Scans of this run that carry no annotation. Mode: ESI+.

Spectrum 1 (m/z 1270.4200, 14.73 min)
(1253.337,6) / (1252.383,14) / (1157.198,2) / (1140.449,2)
(1139.551,3) / (1138.894,2) / (1086.444,45) / (1085.365,100)
(1068.464,2) / (1067.393,5) / (1041.355,2) / (972.294,1)
(955.318,1) / (954.437,3)

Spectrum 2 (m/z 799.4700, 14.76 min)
(767.420,100) / (658.386,2) / (559.185,84) / (541.255,1)
(374.163,11) / (356.140,1)

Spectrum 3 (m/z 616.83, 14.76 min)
(603.843,7) / (602.717,100) / (602.104,81) / (560.241,7)
(524.333,12) / (523.648,6) / (500.092,10) / (488.202,10)
(437.139,6) / (436.071,15) / (389.087,6) / (388.209,5)
(326.104,8) / (241.109,11)

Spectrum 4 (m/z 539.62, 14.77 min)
(529.636,94) / (522.337,87) / (521.245,100) / (517.633,40)
(514.576,27) / (508.462,29) / (507.247,28) / (503.340,45)
(474.300,29) / (458.972,27) / (442.148,31) / (424.180,36)
(379.191,28) / (377.395,44)

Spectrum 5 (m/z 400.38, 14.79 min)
(391.352,27) / (384.391,100) / (382.903,7) / (382.196,23)
(373.311,8) / (368.382,79) / (298.241,7) / (241.036,15)
(204.997,30) / (189.073,6) / (187.943,53) / (171.195,7)
(170.080,54) / (138.082,9)

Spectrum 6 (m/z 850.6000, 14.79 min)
(833.535,29) / (832.540,41) / (807.640,40) / (806.540,100)
(789.573,4) / (788.511,6) / (762.578,3) / (610.460,8)
(576.363,6) / (493.336,8) / (491.284,10) / (463.318,10)
(447.225,5) / (382.331,7)

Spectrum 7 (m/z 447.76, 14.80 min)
(438.943,41) / (438.223,73) / (430.092,72) / (429.206,60)
(425.260,21) / (415.293,56) / (411.211,100) / (409.196,23)
(404.140,22) / (393.163,25) / (389.248,38) / (388.453,39)
(312.317,27) / (307.882,21)

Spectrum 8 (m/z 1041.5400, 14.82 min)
(1024.547,32) / (1023.432,72) / (998.486,45) / (997.427,100)
(979.458,17) / (954.598,17) / (953.460,33) / (928.402,15)
(911.406,24) / (910.419,66) / (866.430,25) / (737.384,17)
(719.409,17) / (688.399,14)

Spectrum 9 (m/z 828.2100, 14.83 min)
(810.356,22) / (809.493,100) / (800.035,22) / (794.830,41)
(773.557,16) / (743.657,20) / (728.480,24) / (710.473,18)
(692.443,28) / (681.592,23) / (669.140,20) / (665.443,16)
(624.172,20) / (529.834,16)

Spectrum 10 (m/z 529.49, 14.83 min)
(520.936,66) / (520.254,100) / (511.310,10) / (507.998,13)
(507.204,20) / (499.071,7) / (498.260,12) / (472.711,11)
(464.439,21) / (463.805,35) / (454.765,12) / (442.099,7)
(322.177,7) / (164.086,10)

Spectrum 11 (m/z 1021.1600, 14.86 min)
(1003.400,38) / (1002.398,100) / (892.226,18) / (891.298,75)
(795.262,17) / (794.442,19) / (776.331,14) / (730.419,14)
(711.707,28) / (711.064,15) / (683.553,14) / (654.277,15)
(610.380,16) / (609.476,13)

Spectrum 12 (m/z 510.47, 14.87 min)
(501.143,59) / (493.448,16) / (492.196,100) / (479.015,14)
(478.217,26) / (467.196,27) / (465.049,12) / (445.276,13)
(437.240,28) / (433.341,13) / (416.718,14) / (390.708,14)
(265.324,30) / (236.114,15)

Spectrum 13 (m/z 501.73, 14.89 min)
(492.280,32) / (487.312,23) / (478.303,14) / (437.079,22)
(416.743,9) / (407.826,4) / (406.264,14) / (392.277,13)
(382.990,17) / (323.214,11) / (215.093,5) / (170.019,6)
(165.128,7) / (164.094,100)

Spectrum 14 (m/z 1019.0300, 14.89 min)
(1002.630,9) / (1001.687,100) / (1001.019,42) / (990.855,6)
(986.431,10) / (918.506,6) / (793.833,8) / (793.088,16)
(776.243,36) / (714.437,6) / (710.634,14) / (653.501,15)
(609.337,41) / (514.525,14)

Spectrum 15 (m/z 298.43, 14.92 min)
(266.246,14) / (168.967,8) / (167.037,6) / (156.053,3)
(153.024,2) / (150.997,27) / (141.104,2) / (136.094,4)
(134.963,100) / (116.909,5) / (106.920,5) / (96.951,2)
(92.961,15) / (91.039,7)

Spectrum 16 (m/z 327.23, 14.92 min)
(318.804,4) / (309.101,100) / (291.129,72) / (273.145,89)
(258.832,4) / (255.214,22) / (250.739,18) / (237.119,16)
(233.013,3) / (229.229,6) / (199.047,4) / (174.915,4)
(167.049,4) / (165.206,4)

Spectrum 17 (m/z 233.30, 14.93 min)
(224.151,10) / (222.228,7) / (218.158,13) / (217.210,100)
(215.269,46) / (204.776,7) / (186.877,26) / (171.174,6)
(166.903,6) / (150.904,5) / (143.159,4) / (134.924,7)
(132.870,6) / (104.890,8)

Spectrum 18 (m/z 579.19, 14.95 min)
(561.200,100) / (560.485,20) / (543.244,8) / (525.233,10)
(507.217,12) / (469.351,7) / (451.355,4) / (377.289,5)
(353.262,86) / (352.421,11) / (351.303,6) / (335.363,10)
(261.164,61) / (243.287,27)

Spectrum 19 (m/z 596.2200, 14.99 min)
(587.451,9) / (586.667,10) / (579.246,100) / (578.391,48)
(577.315,14) / (567.292,12) / (561.319,50) / (560.457,15)
(534.394,11) / (496.387,11) / (370.307,13) / (369.243,60)
(352.888,9) / (261.213,33)

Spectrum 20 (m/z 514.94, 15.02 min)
(500.329,20) / (496.297,100) / (479.230,16) / (478.297,16)
(471.270,33) / (461.044,13) / (450.681,17) / (448.751,20)
(441.071,17) / (436.334,19) / (423.297,13) / (403.735,23)
(344.757,14) / (228.138,13)

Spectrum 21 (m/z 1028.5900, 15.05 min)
(1010.980,68) / (996.844,14) / (992.372,38) / (984.676,34)
(916.407,26) / (915.389,22) / (898.359,13) / (872.492,18)
(818.488,21) / (788.159,14) / (723.328,21) / (641.932,17)
(560.577,42) / (559.320,100)

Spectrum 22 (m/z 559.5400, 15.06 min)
(541.325,4) / (539.166,18) / (345.012,3) / (272.052,7)
(271.004,100) / (252.996,3) / (241.008,3) / (229.065,4)
(210.977,3) / (199.014,14) / (188.999,1) / (168.920,1)

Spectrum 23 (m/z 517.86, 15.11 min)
(509.062,23) / (508.411,27) / (503.180,31) / (500.039,100)
(499.069,27) / (497.496,27) / (491.506,29) / (488.182,49)
(485.371,36) / (481.352,36) / (474.180,38) / (466.564,22)
(440.479,44) / (417.251,23)

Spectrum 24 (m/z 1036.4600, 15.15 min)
(907.329,10) / (906.332,100) / (905.408,18) / (746.447,2)
(745.305,17) / (744.335,7) / (688.246,4) / (687.328,2)
(670.306,2) / (669.323,2)

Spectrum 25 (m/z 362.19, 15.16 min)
(345.192,5) / (344.231,51) / (330.175,2) / (256.235,3)
(190.057,11) / (173.039,7) / (172.068,100) / (158.104,5)
(154.988,12) / (145.096,4) / (140.049,12) / (130.970,3)
(122.904,5) / (117.067,3)

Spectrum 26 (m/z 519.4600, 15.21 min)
(502.896,3) / (502.193,6) / (501.079,41) / (487.308,5)
(483.426,6) / (475.671,4) / (469.180,100) / (461.286,4)
(454.512,6) / (422.168,4) / (398.844,3) / (387.298,4)
(383.410,8) / (379.299,11)

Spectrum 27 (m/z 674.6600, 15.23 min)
(657.089,6) / (656.308,11) / (655.345,6) / (647.039,4)
(642.854,5) / (639.373,7) / (631.426,5) / (583.482,4)
(559.690,6) / (519.452,5) / (513.366,21) / (512.373,100)
(511.527,40) / (503.438,4)

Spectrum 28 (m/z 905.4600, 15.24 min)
(891.208,4) / (888.398,9) / (887.138,16) / (846.340,9)
(845.409,8) / (744.294,44) / (726.457,15) / (670.284,10)
(669.194,100) / (659.322,8) / (641.276,15) / (568.448,12)
(559.637,6) / (273.094,4)

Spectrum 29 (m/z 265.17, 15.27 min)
(251.000,15) / (247.756,16) / (247.087,100) / (229.149,48)
(223.218,14) / (209.143,15) / (205.203,16) / (193.970,11)
(177.177,57) / (172.934,16) / (163.080,16) / (161.122,20)
(159.205,12) / (148.992,21)

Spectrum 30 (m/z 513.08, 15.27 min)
(504.708,18) / (503.705,30) / (495.601,17) / (494.946,22)
(494.295,100) / (480.213,49) / (470.669,22) / (453.170,22)
(422.859,21) / (397.184,19) / (382.915,37) / (357.215,78)
(354.946,58) / (313.186,18)

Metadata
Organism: Hyalidium penicilliforme
Acquired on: LTQ Advantage Max spectrometer
Study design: Cyanobacterial strains identified as Hyalidium penicilliforme were profiled by mass spectrometry, apparently for molecular networking.
Method: LTQ Advantage Max
Project: Cyanobacteria, Hyalidium penicilliforme
